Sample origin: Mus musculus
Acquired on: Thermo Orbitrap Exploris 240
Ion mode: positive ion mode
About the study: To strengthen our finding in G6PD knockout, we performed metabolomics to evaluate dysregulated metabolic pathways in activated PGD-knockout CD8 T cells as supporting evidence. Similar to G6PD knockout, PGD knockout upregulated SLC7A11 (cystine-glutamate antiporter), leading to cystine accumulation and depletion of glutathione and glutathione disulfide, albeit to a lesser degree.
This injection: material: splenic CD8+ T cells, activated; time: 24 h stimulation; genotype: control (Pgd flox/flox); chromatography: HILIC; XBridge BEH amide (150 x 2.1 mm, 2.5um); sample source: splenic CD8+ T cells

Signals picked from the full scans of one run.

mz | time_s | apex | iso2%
333.090 | 630 | 5.2e4 | -
384.957 | 630 | 4.9e4 | -
206.150 | 630 | 4.7e4 | -
233.124 | 630 | 4.6e4 | -
171.076 | 630 | 4.3e4 | -
147.076 | 630 | 4.0e4 | -
234.170 | 631 | 6.1e5 | -
180.999 | 631 | 5.6e5 | 7
157.133 | 631 | 5.2e5 | -
182.048 | 631 | 3.0e5 | -
323.040 | 631 | 2.1e5 | -
370.110 | 631 | 1.7e5 | -
273.018 | 631 | 1.5e5 | -
478.098 | 631 | 1.4e5 | -
130.050 | 631 | 1.2e5 | -
156.077 | 631 | 1.2e5 | -
133.061 | 631 | 8.2e4 | -
411.136 | 631 | 8.1e4 | -
368.962 | 631 | 7.6e4 | -
185.165 | 631 | 6.5e4 | -
292.150 | 631 | 6.5e4 | -
257.179 | 631 | 6.4e4 | -
212.128 | 631 | 6.2e4 | -
210.196 | 631 | 6.2e4 | -
162.076 | 631 | 6.1e4 | -
368.139 | 631 | 5.6e4 | -
823.098 | 631 | 5.3e4 | -
470.162 | 631 | 5.2e4 | -
637.071 | 631 | 4.9e4 | -
603.113 | 631 | 4.7e4 | -
182.165 | 631 | 4.7e4 | -
120.011 | 631 | 4.3e4 | -
699.579 | 631 | 4.2e4 | -
448.054 | 631 | 4.0e4 | -
177.033 | 631 | 3.8e4 | -
626.080 | 632 | 7.0e5 | 17
398.033 | 632 | 4.3e5 | 12
143.048 | 632 | 3.3e5 | -
135.101 | 632 | 3.1e5 | -
127.021 | 632 | 2.7e5 | -
751.095 | 632 | 2.0e5 | 27
269.124 | 632 | 1.9e5 | -
518.092 | 632 | 1.9e5 | -
255.109 | 632 | 1.6e5 | -
573.069 | 632 | 1.5e5 | 24
202.082 | 632 | 1.2e5 | -
127.050 | 632 | 1.2e5 | -
227.660 | 632 | 1.1e5 | -
242.113 | 632 | 1.1e5 | -
898.092 | 632 | 1.1e5 | 40
876.109 | 632 | 1.0e5 | -
127.019 | 632 | 9.8e4 | -
267.109 | 632 | 9.4e4 | -
252.036 | 632 | 8.4e4 | -
768.121 | 632 | 8.0e4 | -
209.103 | 632 | 7.7e4 | -
698.084 | 632 | 7.1e4 | -
393.078 | 632 | 6.9e4 | -
258.108 | 632 | 6.8e4 | -
260.139 | 632 | 5.9e4 | -
166.058 | 632 | 5.1e4 | -
697.100 | 632 | 5.1e4 | -
151.983 | 632 | 4.6e4 | -
682.139 | 632 | 4.6e4 | -
643.107 | 632 | 4.4e4 | -
414.007 | 632 | 4.0e4 | -
893.136 | 632 | 3.9e4 | -
225.098 | 632 | 3.8e4 | -
648.062 | 633 | 1.8e5 | -
307.096 | 633 | 1.6e5 | -
212.149 | 633 | 1.0e5 | -
557.125 | 633 | 8.6e4 | -
345.231 | 633 | 8.5e4 | -
186.221 | 633 | 7.0e4 | -
993.188 | 633 | 6.5e4 | -
484.138 | 633 | 5.0e4 | -
693.133 | 633 | 4.3e4 | -
198.021 | 633 | 3.8e4 | -
243.101 | 634 | 7.6e5 | 4
256.175 | 634 | 6.9e5 | -
493.130 | 634 | 3.9e5 | 13
134.117 | 634 | 3.1e5 | -
618.145 | 634 | 2.2e5 | 16
743.159 | 634 | 1.9e5 | 19
868.174 | 634 | 9.9e4 | -
695.611 | 634 | 9.2e4 | -
758.118 | 634 | 6.9e4 | -
126.014 | 634 | 6.5e4 | -
126.029 | 634 | 6.2e4 | -
368.115 | 634 | 5.4e4 | -
835.584 | 634 | 5.2e4 | -
711.568 | 634 | 4.8e4 | -
633.103 | 634 | 4.7e4 | -
193.143 | 634 | 4.4e4 | -
648.564 | 634 | 4.1e4 | -
820.625 | 634 | 4.1e4 | -
420.332 | 634 | 3.8e4 | -
696.112 | 634 | 3.7e4 | -
132.102 | 635 | 6.6e5 | -
773.077 | 635 | 5.9e5 | 23
282.119 | 635 | 9.5e4 | -
765.141 | 635 | 8.1e4 | -
586.553 | 635 | 7.9e4 | -
234.027 | 635 | 7.6e4 | -
586.056 | 635 | 4.7e4 | -
413.141 | 635 | 4.5e4 | -
123.044 | 635 | 4.3e4 | -
207.159 | 635 | 3.8e4 | -
148.097 | 636 | 2.3e5 | -
545.029 | 636 | 1.1e5 | -
239.021 | 636 | 8.4e4 | -
380.979 | 636 | 4.8e4 | -
169.986 | 637 | 3.6e5 | -
286.107 | 637 | 1.2e5 | -
397.079 | 637 | 4.1e4 | -
185.959 | 637 | 4.0e4 | -
220.007 | 639 | 2.6e5 | -
381.105 | 639 | 1.1e5 | -
140.068 | 641 | 1.1e5 | -
204.063 | 641 | 5.3e4 | -
122.081 | 642 | 3.5e5 | -
186.087 | 642 | 4.8e4 | -
241.989 | 644 | 1.0e5 | -
194.102 | 644 | 8.9e4 | -
395.195 | 644 | 7.4e4 | -
422.195 | 644 | 6.9e4 | -
239.001 | 644 | 6.3e4 | -
226.045 | 644 | 5.8e4 | -
295.128 | 644 | 4.4e4 | -
262.165 | 645 | 9.3e4 | -
301.111 | 645 | 4.7e4 | -
324.158 | 645 | 4.4e4 | -
132.102 | 647 | 6.4e5 | -
151.096 | 647 | 5.7e5 | -
122.096 | 647 | 3.7e5 | -
233.063 | 647 | 3.4e5 | -
130.159 | 647 | 5.1e4 | -
162.050 | 648 | 1.4e5 | -
202.043 | 648 | 7.3e4 | -
204.116 | 649 | 1.1e5 | -
150.127 | 649 | 1.1e5 | -
141.066 | 649 | 9.9e4 | -
195.118 | 649 | 7.3e4 | -
217.118 | 649 | 6.3e4 | -
204.114 | 649 | 4.4e4 | -
135.101 | 651 | 4.2e5 | -
273.108 | 651 | 2.6e5 | -
245.149 | 651 | 1.3e5 | -
178.159 | 651 | 7.6e4 | -
277.108 | 651 | 6.5e4 | -
392.287 | 651 | 5.3e4 | -
173.078 | 652 | 1.5e5 | -
128.953 | 654 | 1.5e5 | -
267.097 | 654 | 9.5e4 | -
164.006 | 654 | 6.5e4 | -
217.104 | 655 | 3.9e5 | -
233.914 | 655 | 2.6e5 | 97
162.008 | 655 | 1.3e5 | -
252.939 | 655 | 1.0e5 | -
164.143 | 655 | 9.6e4 | -
136.112 | 655 | 6.5e4 | -
289.079 | 655 | 4.7e4 | -
263.037 | 655 | 4.4e4 | -
342.113 | 655 | 3.9e4 | -
389.257 | 655 | 3.8e4 | -
250.941 | 656 | 1.2e5 | -
385.003 | 656 | 5.0e4 | -
205.060 | 658 | 5.3e5 | -
281.048 | 658 | 1.4e5 | -
186.008 | 658 | 1.0e5 | -
225.034 | 658 | 9.2e4 | -
188.006 | 658 | 4.5e4 | -
241.154 | 659 | 6.6e5 | -
344.227 | 659 | 6.5e5 | 2
139.123 | 659 | 6.0e5 | -
383.115 | 659 | 4.0e5 | -
240.180 | 659 | 3.4e5 | -
385.122 | 659 | 2.1e5 | 16
284.206 | 659 | 1.6e5 | -
359.124 | 659 | 1.4e5 | -
185.164 | 659 | 1.1e5 | -
210.196 | 659 | 5.8e4 | -
196.154 | 659 | 5.2e4 | -
158.137 | 659 | 5.0e4 | -
182.165 | 659 | 4.9e4 | -
159.149 | 659 | 4.6e4 | -
305.066 | 659 | 3.9e4 | -
323.076 | 660 | 6.4e5 | 23
169.097 | 660 | 1.3e5 | -
325.092 | 660 | 7.1e4 | -
277.089 | 660 | 6.5e4 | -
205.120 | 660 | 6.1e4 | -
298.149 | 660 | 4.9e4 | -
385.131 | 660 | 4.8e4 | -
237.911 | 660 | 4.7e4 | -
227.050 | 660 | 4.4e4 | -
151.096 | 661 | 5.8e5 | -
121.966 | 661 | 1.9e5 | -
179.035 | 661 | 1.9e5 | -
212.149 | 661 | 1.0e5 | -
339.050 | 661 | 9.5e4 | -
123.964 | 661 | 7.9e4 | -
181.033 | 661 | 7.3e4 | -
205.121 | 661 | 6.4e4 | -
288.087 | 661 | 5.0e4 | -
193.143 | 661 | 4.5e4 | -
221.033 | 661 | 3.8e4 | -
145.049 | 662 | 1.3e5 | -
215.139 | 662 | 9.0e4 | -
227.659 | 662 | 6.7e4 | -
163.968 | 662 | 5.9e4 | -
351.088 | 662 | 5.2e4 | -
157.974 | 662 | 4.7e4 | -
430.161 | 662 | 3.9e4 | -
415.099 | 662 | 3.9e4 | -
202.078 | 663 | 6.0e5 | -
219.026 | 663 | 1.3e5 | -
309.041 | 663 | 1.2e5 | -
306.029 | 663 | 5.9e4 | -
212.064 | 663 | 4.6e4 | -
227.139 | 663 | 4.1e4 | -
301.204 | 664 | 1.5e5 | -
393.117 | 664 | 1.5e5 | 26
221.042 | 664 | 1.1e5 | -
420.331 | 665 | 3.8e4 | -
132.102 | 666 | 6.5e5 | -
307.026 | 666 | 2.6e5 | -
349.073 | 666 | 1.7e5 | -
370.154 | 666 | 9.4e4 | -
305.043 | 666 | 9.4e4 | -
188.066 | 666 | 8.3e4 | -
205.074 | 666 | 7.9e4 | -
302.070 | 666 | 7.0e4 | -
309.032 | 666 | 5.9e4 | -
199.082 | 666 | 4.2e4 | -
351.079 | 666 | 3.9e4 | -
170.081 | 666 | 3.9e4 | -
337.142 | 666 | 3.9e4 | -
392.111 | 667 | 3.8e4 | -
386.145 | 669 | 6.1e4 | -
388.152 | 669 | 3.7e4 | -
130.086 | 670 | 2.0e5 | -
247.057 | 671 | 3.4e5 | 3
261.144 | 671 | 1.9e5 | -
269.039 | 671 | 1.3e5 | -
325.088 | 672 | 3.2e5 | 8
183.112 | 672 | 2.5e5 | -
160.108 | 672 | 5.5e4 | -
279.038 | 672 | 3.9e4 | -
200.104 | 673 | 2.4e5 | -
183.086 | 675 | 8.3e4 | -
162.076 | 675 | 5.5e4 | -
187.107 | 676 | 2.1e5 | -
291.079 | 676 | 5.8e4 | -
205.072 | 677 | 1.0e5 | -
274.092 | 677 | 5.9e4 | -
314.084 | 677 | 4.0e4 | -
180.086 | 679 | 3.2e5 | -
290.075 | 679 | 8.3e4 | -
158.092 | 680 | 2.9e5 | -
182.093 | 680 | 6.1e4 | -
205.073 | 682 | 8.0e4 | -
259.092 | 682 | 4.9e4 | -
225.075 | 691 | 3.9e4 | -
391.101 | 693 | 4.0e5 | -
205.067 | 693 | 2.9e5 | -
393.108 | 693 | 2.1e5 | -
248.149 | 693 | 2.0e5 | -
390.105 | 693 | 9.4e4 | -
237.005 | 693 | 5.6e4 | -
231.133 | 694 | 5.6e4 | -
407.075 | 694 | 5.2e4 | -
192.575 | 694 | 4.1e4 | -
138.052 | 696 | 7.0e5 | -
263.073 | 696 | 9.2e4 | -
307.951 | 697 | 5.9e4 | -
309.949 | 697 | 5.4e4 | -
277.089 | 697 | 5.0e4 | -
219.019 | 698 | 4.6e5 | -
323.077 | 698 | 4.3e5 | 23
160.034 | 698 | 2.6e5 | -
221.017 | 698 | 1.8e5 | -
339.050 | 698 | 6.0e4 | -
361.139 | 698 | 4.2e4 | -
177.062 | 700 | 5.2e5 | -
221.026 | 701 | 4.0e5 | -
134.056 | 701 | 9.5e4 | -
419.062 | 701 | 7.1e4 | -
358.071 | 701 | 6.7e4 | -
215.017 | 701 | 5.1e4 | -
139.011 | 701 | 4.4e4 | -
385.003 | 701 | 4.2e4 | -
160.035 | 703 | 2.9e5 | -
154.026 | 703 | 9.3e4 | -
202.069 | 705 | 2.2e5 | 13
297.080 | 705 | 8.4e4 | -
195.126 | 705 | 5.8e4 | -
190.064 | 707 | 3.8e4 | -
162.008 | 708 | 1.1e5 | -
250.941 | 708 | 6.5e4 | -
200.027 | 708 | 6.5e4 | -
252.939 | 708 | 5.4e4 | -
274.092 | 708 | 4.5e4 | -
164.006 | 708 | 4.4e4 | -
122.096 | 710 | 2.6e5 | -
235.913 | 710 | 2.4e5 | -
314.084 | 710 | 3.9e4 | -
173.091 | 710 | 3.8e4 | -
128.071 | 714 | 3.3e5 | -
217.105 | 716 | 4.5e5 | -
134.117 | 716 | 1.8e5 | -
304.060 | 716 | 1.1e5 | -
326.041 | 716 | 5.3e4 | -
157.133 | 718 | 4.2e5 | -
139.123 | 718 | 3.6e5 | -
146.980 | 723 | 5.2e5 | -
122.081 | 723 | 2.4e5 | -
144.927 | 723 | 1.0e5 | -
128.953 | 726 | 3.8e5 | -
173.078 | 726 | 2.5e5 | -
234.918 | 726 | 6.3e4 | -
242.972 | 726 | 4.8e4 | -
133.086 | 728 | 2.3e5 | -
245.106 | 728 | 1.4e5 | -
130.086 | 730 | 1.4e5 | -
186.009 | 730 | 1.3e5 | -
168.946 | 730 | 7.3e4 | -
233.915 | 734 | 4.0e5 | -
235.913 | 734 | 3.6e5 | -
277.107 | 738 | 9.3e4 | -
130.966 | 738 | 5.1e4 | -
132.102 | 740 | 6.0e5 | -
143.081 | 740 | 9.9e4 | -
132.065 | 740 | 8.5e4 | -
332.095 | 740 | 6.9e4 | -
190.071 | 740 | 6.0e4 | -
274.092 | 740 | 4.8e4 | -
193.983 | 740 | 4.7e4 | -
139.123 | 742 | 2.8e5 | -
153.991 | 744 | 2.4e5 | -
361.139 | 744 | 5.6e4 | -
184.979 | 744 | 5.1e4 | -
284.992 | 746 | 9.7e4 | -
315.981 | 746 | 4.1e4 | -
132.009 | 746 | 3.7e4 | -
122.081 | 747 | 3.2e5 | -
146.081 | 747 | 1.8e5 | -
162.998 | 747 | 1.7e5 | -
293.999 | 747 | 9.8e4 | -
235.079 | 747 | 8.9e4 | -
244.129 | 747 | 8.7e4 | -
263.010 | 747 | 8.1e4 | -
303.006 | 747 | 5.4e4 | -
341.021 | 747 | 3.8e4 | -
297.057 | 749 | 4.6e5 | 7
189.123 | 749 | 2.3e5 | -
281.048 | 749 | 2.1e5 | -
359.124 | 749 | 1.6e5 | -
319.039 | 749 | 1.6e5 | -
223.045 | 749 | 8.4e4 | -
263.037 | 749 | 7.9e4 | -
239.001 | 749 | 7.8e4 | -
310.113 | 749 | 6.9e4 | -
203.139 | 749 | 6.5e4 | -
229.050 | 749 | 4.9e4 | -
233.106 | 749 | 4.6e4 | -
247.129 | 749 | 4.3e4 | -
288.087 | 749 | 3.8e4 | -
288.253 | 750 | 6.0e4 | -
316.038 | 750 | 6.0e4 | -
211.105 | 750 | 5.7e4 | -
420.332 | 750 | 5.0e4 | -
189.073 | 750 | 4.1e4 | -
122.096 | 752 | 2.7e5 | -
182.092 | 752 | 1.8e5 | -
287.081 | 752 | 9.4e4 | -
287.110 | 752 | 8.0e4 | -
237.911 | 752 | 6.5e4 | -
219.104 | 752 | 6.4e4 | -
430.161 | 752 | 6.4e4 | -
285.049 | 753 | 7.8e4 | -
264.059 | 753 | 5.4e4 | -
198.037 | 754 | 3.8e4 | -
154.047 | 756 | 5.2e5 | -
206.139 | 756 | 1.2e5 | -
235.014 | 756 | 7.1e4 | -
295.031 | 756 | 4.4e4 | -
196.097 | 757 | 3.0e5 | -
170.021 | 757 | 1.6e5 | -
142.047 | 757 | 9.1e4 | -
188.007 | 757 | 5.9e4 | -
219.899 | 757 | 4.7e4 | -
121.069 | 757 | 4.5e4 | -
272.113 | 757 | 4.4e4 | -
192.102 | 757 | 4.2e4 | -
221.897 | 757 | 4.1e4 | -
170.118 | 759 | 4.9e5 | -
285.106 | 759 | 2.2e5 | -
263.124 | 759 | 1.7e5 | -
241.001 | 759 | 5.3e4 | -
